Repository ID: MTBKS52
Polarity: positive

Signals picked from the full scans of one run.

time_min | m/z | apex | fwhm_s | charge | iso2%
15.59 | 103.959 | 2.1e1 | 6 | - | -
15.60 | 676.667 | 8.7e1 | 7 | - | -
15.60 | 674.645 | 7.4e1 | 4 | - | -
15.60 | 712.675 | 3.9e1 | 4 | - | -
15.61 | 687.643 | 3.7e1 | 3 | - | -
15.62 | 678.663 | 6.3e1 | 4 | - | -
15.62 | 656.597 | 5.4e1 | 4 | - | -
15.62 | 383.274 | 2.4e1 | 4 | - | -
15.62 | 476.457 | 1.8e1 | 5 | - | -
15.63 | 494.462 | 8.2e1 | 9 | - | -
15.63 | 607.564 | 6.2e1 | 4 | - | -
15.63 | 652.704 | 4.6e1 | 6 | - | -
15.63 | 497.484 | 4.4e1 | 4 | - | -
15.63 | 313.898 | 1.4e1 | 4 | - | -
15.63 | 645.596 | 4.7e1 | 5 | - | -
15.63 | 613.621 | 2.9e1 | 5 | - | -
15.65 | 555.559 | 7.1e1 | 14 | - | -
15.65 | 140.995 | 6.0e1 | 4 | - | -
15.65 | 583.586 | 5.5e1 | 3 | - | -
15.65 | 531.460 | 2.7e1 | 5 | - | -
15.66 | 589.602 | 3.6e1 | 4 | - | -
15.66 | 543.539 | 3.3e1 | 4 | - | -
15.66 | 224.985 | 1.6e1 | 5 | - | -
15.67 | 603.562 | 7.1e1 | 4 | - | -
15.67 | 114.016 | 3.2e1 | 5 | - | -
15.67 | 507.460 | 3.2e1 | 4 | - | -
15.67 | 472.482 | 2.7e1 | 4 | - | -
15.68 | 558.499 | 5.8e1 | 6 | - | -
15.68 | 500.508 | 3.7e1 | 9 | - | -
15.68 | 399.328 | 1.8e1 | 6 | - | -
15.69 | 504.463 | 3.6e1 | 4 | - | -
15.69 | 100.015 | 3.5e1 | 9 | - | -
15.69 | 113.969 | 1.9e1 | 6 | - | -
15.70 | 506.470 | 7.1e1 | 12 | - | -
15.70 | 674.644 | 6.7e1 | 3 | - | -
15.70 | 621.590 | 6.3e1 | 3 | - | -
15.71 | 569.583 | 7.6e1 | 7 | - | -
15.71 | 139.988 | 7.5e1 | 4 | - | -
15.71 | 142.988 | 3.1e1 | 8 | - | -
15.71 | 559.348 | 1.3e1 | 3 | - | -
15.72 | 528.530 | 5.9e1 | 7 | - | -
15.72 | 544.479 | 4.7e1 | 4 | - | -
15.73 | 498.504 | 8.1e1 | 4 | - | -
15.73 | 494.479 | 6.9e1 | 4 | - | -
15.74 | 605.578 | 8.9e1 | 6 | - | -
15.74 | 701.653 | 2.8e1 | 4 | - | -
15.74 | 480.442 | 5.3e1 | 5 | - | -
15.75 | 609.614 | 7.8e1 | 6 | - | -
15.75 | 482.463 | 7.7e1 | 7 | - | -
15.76 | 537.509 | 8.3e1 | 5 | - | -
15.76 | 146.981 | 4.3e1 | 11 | - | -
15.76 | 183.971 | 2.1e1 | 5 | - | -
15.77 | 526.514 | 8.3e1 | 5 | - | -
15.77 | 615.568 | 6.1e1 | 4 | - | -
15.77 | 649.652 | 5.9e1 | 5 | - | -
15.77 | 611.630 | 4.7e1 | 4 | - | -
15.78 | 621.617 | 7.0e1 | 4 | - | -
15.78 | 573.523 | 4.2e1 | 5 | - | -
15.78 | 158.970 | 3.8e1 | 8 | - | -
15.78 | 103.957 | 2.3e1 | 8 | - | -
15.79 | 139.991 | 7.6e1 | 5 | - | -
15.79 | 101.506 | 1.5e1 | 6 | - | -
15.80 | 509.483 | 6.5e1 | 7 | - | -
15.80 | 603.553 | 7.8e1 | 4 | - | -
15.80 | 541.549 | 5.8e1 | 4 | - | -
15.80 | 547.497 | 5.2e1 | 5 | - | -
15.80 | 101.007 | 1.5e1 | 6 | - | -
15.82 | 110.020 | 6.8e1 | 19 | - | -
15.82 | 521.488 | 4.2e1 | 5 | - | -
15.82 | 643.581 | 3.6e1 | 6 | - | -
15.82 | 661.717 | 2.6e1 | 3 | - | -
15.82 | 100.010 | 2.2e1 | 4 | - | -
15.83 | 688.671 | 9.0e1 | 6 | - | -
15.83 | 698.643 | 6.4e1 | 6 | - | -
15.83 | 430.907 | 2.4e1 | 5 | - | -
15.84 | 539.542 | 9.0e1 | 5 | - | -
15.84 | 186.979 | 8.9e1 | 4 | - | -
15.84 | 569.571 | 8.3e1 | 5 | - | -
15.84 | 523.488 | 5.0e1 | 3 | - | -
15.85 | 700.669 | 4.9e1 | 4 | - | -
15.85 | 642.602 | 8.0e1 | 5 | - | -
15.85 | 502.428 | 2.6e1 | 3 | - | -
15.86 | 637.634 | 7.2e1 | 8 | - | -
15.86 | 677.686 | 4.9e1 | 4 | - | -
15.86 | 145.954 | 3.1e1 | 5 | - | -
15.86 | 102.087 | 2.5e1 | 4 | - | -
15.87 | 672.643 | 7.9e1 | 6 | - | -
15.87 | 635.624 | 7.6e1 | 11 | - | -
15.88 | 605.592 | 9.0e1 | 6 | - | -
15.89 | 591.549 | 8.4e1 | 5 | - | -
15.89 | 563.531 | 8.3e1 | 6 | - | -
15.90 | 574.512 | 8.7e1 | 5 | - | -
15.91 | 223.990 | 7.7e1 | 2 | - | -
15.91 | 443.322 | 3.5e1 | 4 | - | -
15.92 | 726.679 | 2.8e1 | 3 | - | -
15.93 | 684.646 | 6.3e1 | 10 | - | -
15.93 | 699.620 | 2.7e1 | 7 | - | -
15.93 | 145.950 | 2.4e1 | 4 | - | -
15.94 | 537.517 | 7.8e1 | 13 | - | -
15.94 | 113.018 | 5.0e1 | 5 | - | -
